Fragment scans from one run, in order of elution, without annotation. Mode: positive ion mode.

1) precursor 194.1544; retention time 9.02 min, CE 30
98.060 / 1%
104.071 / 3%
129.073 / 1%
135.044 / 2%
194.154 / 100%

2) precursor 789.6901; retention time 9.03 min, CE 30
80.948 / 2%
163.085 / 1%
219.191 / 2%
227.961 / 1%
248.977 / 1%
263.846 / 1%
266.281 / 1%
401.417 / 1%
414.807 / 1%
789.691 / 100%

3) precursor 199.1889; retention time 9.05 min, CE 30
74.097 / 1%
80.948 / 1%
83.086 / 1%
100.076 / 1%
199.189 / 100%

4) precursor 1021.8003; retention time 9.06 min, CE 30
113.528 / 4%
113.538 / 1%
255.435 / 1%
473.305 / 1%
1021.799 / 100%

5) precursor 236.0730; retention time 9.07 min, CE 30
104.071 / 100%
133.105 / 14%
135.084 / 6%
141.000 / 6%
171.120 / 17%
216.795 / 4%
219.048 / 27%
236.072 / 5%

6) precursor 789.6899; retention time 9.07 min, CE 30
81.071 / 1%
104.978 / 1%
304.210 / 1%
310.973 / 1%
501.093 / 1%
560.200 / 1%
789.690 / 100%

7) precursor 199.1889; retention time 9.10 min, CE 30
74.097 / 2%
100.076 / 1%
199.189 / 100%

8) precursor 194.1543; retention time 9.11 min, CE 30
98.060 / 1%
104.071 / 3%
129.073 / 2%
135.044 / 3%
194.154 / 100%

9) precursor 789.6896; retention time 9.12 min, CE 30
789.345 / 1%
789.689 / 100%
789.958 / 1%
790.031 / 1%

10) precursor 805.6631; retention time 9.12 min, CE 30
81.070 / 17%
110.031 / 9%
167.012 / 11%
198.874 / 12%
204.048 / 23%
206.063 / 39%
208.079 / 10%
213.191 / 100%
294.279 / 12%
304.216 / 14%
453.923 / 10%
483.198 / 13%
805.666 / 61%

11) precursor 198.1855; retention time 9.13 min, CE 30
83.086 / 1%
97.101 / 1%
198.186 / 100%

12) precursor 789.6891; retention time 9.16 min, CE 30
87.739 / 3%
87.746 / 1%
197.413 / 1%
789.690 / 100%

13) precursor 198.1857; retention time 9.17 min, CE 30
83.086 / 1%
97.101 / 1%
198.186 / 100%

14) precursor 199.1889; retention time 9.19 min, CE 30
74.097 / 2%
80.948 / 1%
100.076 / 1%
199.189 / 100%

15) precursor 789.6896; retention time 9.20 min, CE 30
87.739 / 3%
87.746 / 1%
219.944 / 1%
789.690 / 100%

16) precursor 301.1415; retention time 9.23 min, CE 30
214.263 / 3%
301.142 / 100%

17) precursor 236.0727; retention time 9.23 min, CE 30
104.071 / 100%
133.105 / 13%
135.083 / 9%
141.000 / 8%
171.120 / 20%
219.048 / 28%
236.071 / 7%

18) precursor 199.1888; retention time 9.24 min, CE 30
74.097 / 2%
80.948 / 1%
82.945 / 1%
100.076 / 1%
199.189 / 100%

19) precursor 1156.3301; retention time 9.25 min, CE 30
89.343 / 69%
102.277 / 71%
122.062 / 71%
219.187 / 100%
288.061 / 67%

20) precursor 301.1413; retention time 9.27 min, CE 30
106.065 / 1%
301.143 / 100%

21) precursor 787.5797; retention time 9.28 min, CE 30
81.070 / 100%
183.922 / 28%
184.074 / 34%
219.200 / 52%
244.898 / 30%
291.793 / 29%
400.055 / 30%
685.937 / 31%
756.051 / 32%

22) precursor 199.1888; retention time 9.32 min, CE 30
74.097 / 2%
100.076 / 1%
199.189 / 100%

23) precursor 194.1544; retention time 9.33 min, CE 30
98.060 / 1%
104.071 / 3%
129.073 / 1%
135.044 / 2%
194.154 / 100%

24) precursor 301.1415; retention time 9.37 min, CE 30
219.194 / 1%
301.142 / 100%

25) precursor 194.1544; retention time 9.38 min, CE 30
98.060 / 1%
104.071 / 2%
129.073 / 1%
135.045 / 2%
194.154 / 100%

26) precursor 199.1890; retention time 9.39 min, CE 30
74.097 / 1%
80.948 / 2%
83.086 / 1%
199.189 / 100%

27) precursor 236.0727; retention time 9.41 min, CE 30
104.071 / 100%
133.105 / 15%
135.084 / 9%
141.000 / 8%
171.120 / 18%
219.048 / 35%
236.072 / 5%

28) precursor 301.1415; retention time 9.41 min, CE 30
219.186 / 1%
301.142 / 100%

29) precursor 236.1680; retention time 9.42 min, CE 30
104.071 / 100%
133.105 / 11%
135.084 / 8%
141.001 / 7%
171.121 / 20%
219.048 / 31%
236.168 / 48%

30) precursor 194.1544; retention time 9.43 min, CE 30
98.060 / 1%
104.071 / 3%
129.073 / 1%
135.044 / 2%
194.154 / 100%

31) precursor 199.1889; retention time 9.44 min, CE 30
74.097 / 1%
80.948 / 1%
82.945 / 1%
100.076 / 1%
199.189 / 100%

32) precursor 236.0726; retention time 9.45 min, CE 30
104.071 / 100%
133.104 / 13%
135.084 / 8%
141.001 / 10%
171.121 / 20%
219.048 / 34%

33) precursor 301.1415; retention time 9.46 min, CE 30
301.142 / 100%

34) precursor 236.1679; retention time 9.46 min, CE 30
104.071 / 100%
133.104 / 12%
135.084 / 7%
141.000 / 9%
171.120 / 20%
219.048 / 37%
236.168 / 49%

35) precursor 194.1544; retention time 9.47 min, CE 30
98.060 / 1%
104.071 / 3%
129.073 / 1%
135.044 / 2%
194.154 / 100%

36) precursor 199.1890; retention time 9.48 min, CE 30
74.097 / 1%
80.948 / 1%
82.945 / 1%
100.076 / 1%
199.189 / 100%

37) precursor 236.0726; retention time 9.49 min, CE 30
104.071 / 100%
133.105 / 12%
135.083 / 8%
141.001 / 10%
171.120 / 21%
219.048 / 34%
236.072 / 8%

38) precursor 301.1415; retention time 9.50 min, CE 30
219.202 / 1%
301.142 / 100%

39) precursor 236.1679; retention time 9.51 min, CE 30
104.071 / 100%
133.105 / 13%
135.083 / 6%
141.000 / 7%
171.120 / 19%
219.048 / 36%
236.168 / 42%

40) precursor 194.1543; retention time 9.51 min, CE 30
98.060 / 1%
104.071 / 2%
129.073 / 1%
135.044 / 3%
194.154 / 100%

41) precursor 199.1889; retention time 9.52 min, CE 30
74.097 / 1%
80.948 / 2%
100.076 / 1%
199.189 / 100%

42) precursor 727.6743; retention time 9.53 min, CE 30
80.849 / 3%
80.855 / 1%
181.909 / 1%
727.673 / 100%

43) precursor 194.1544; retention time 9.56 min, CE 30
98.060 / 1%
104.071 / 3%
129.073 / 1%
135.044 / 2%
194.154 / 100%

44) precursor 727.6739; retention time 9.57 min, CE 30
80.849 / 3%
80.855 / 1%
181.910 / 1%
181.926 / 1%
727.674 / 100%

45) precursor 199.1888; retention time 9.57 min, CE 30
74.096 / 1%
80.948 / 1%
82.945 / 1%
199.189 / 100%

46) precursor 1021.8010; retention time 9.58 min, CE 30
214.867 / 1%
273.182 / 2%
771.605 / 6%
1021.799 / 100%

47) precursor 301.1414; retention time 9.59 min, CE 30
301.142 / 100%
301.185 / 1%

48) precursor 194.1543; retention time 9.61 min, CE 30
98.060 / 1%
104.071 / 2%
129.073 / 1%
135.044 / 2%
194.154 / 100%

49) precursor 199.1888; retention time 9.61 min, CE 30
74.097 / 2%
80.948 / 1%
82.945 / 1%
199.189 / 100%

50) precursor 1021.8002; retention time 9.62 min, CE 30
273.183 / 2%
304.218 / 1%
771.606 / 9%
1021.800 / 100%

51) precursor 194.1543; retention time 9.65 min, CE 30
98.060 / 1%
104.071 / 3%
129.073 / 1%
135.044 / 2%
194.154 / 100%

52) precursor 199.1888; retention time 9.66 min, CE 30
74.097 / 2%
80.948 / 2%
82.945 / 1%
199.189 / 100%

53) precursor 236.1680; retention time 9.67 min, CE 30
104.071 / 100%
133.105 / 11%
135.084 / 9%
141.001 / 10%
171.120 / 19%
219.048 / 33%
236.168 / 47%

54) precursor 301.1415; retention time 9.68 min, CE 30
219.204 / 1%
301.142 / 100%

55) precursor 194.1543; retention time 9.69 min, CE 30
98.060 / 2%
104.071 / 3%
129.073 / 1%
135.044 / 2%
194.154 / 100%

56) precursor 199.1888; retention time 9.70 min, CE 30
74.097 / 2%
80.948 / 1%
82.945 / 1%
83.086 / 1%
100.076 / 1%
199.189 / 100%

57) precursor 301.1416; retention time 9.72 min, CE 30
301.142 / 100%

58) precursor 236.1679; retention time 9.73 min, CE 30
104.071 / 100%
133.104 / 10%
135.084 / 6%
141.001 / 9%
171.120 / 21%
219.048 / 42%
236.168 / 48%

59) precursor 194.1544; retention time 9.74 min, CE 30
98.060 / 1%
104.071 / 3%
129.073 / 1%
135.044 / 2%
194.154 / 100%

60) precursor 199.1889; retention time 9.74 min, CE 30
74.097 / 1%
80.948 / 1%
83.086 / 1%
199.189 / 100%

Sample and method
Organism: Arabidopsis thaliana
MS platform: Thermo Q Exactive HF hybrid Orbitrap
Method: lipidomics, CSH C18, positive mode
Material: plant tissue
Project: Arabidopsis Nit1 knockout metabolomics
Repository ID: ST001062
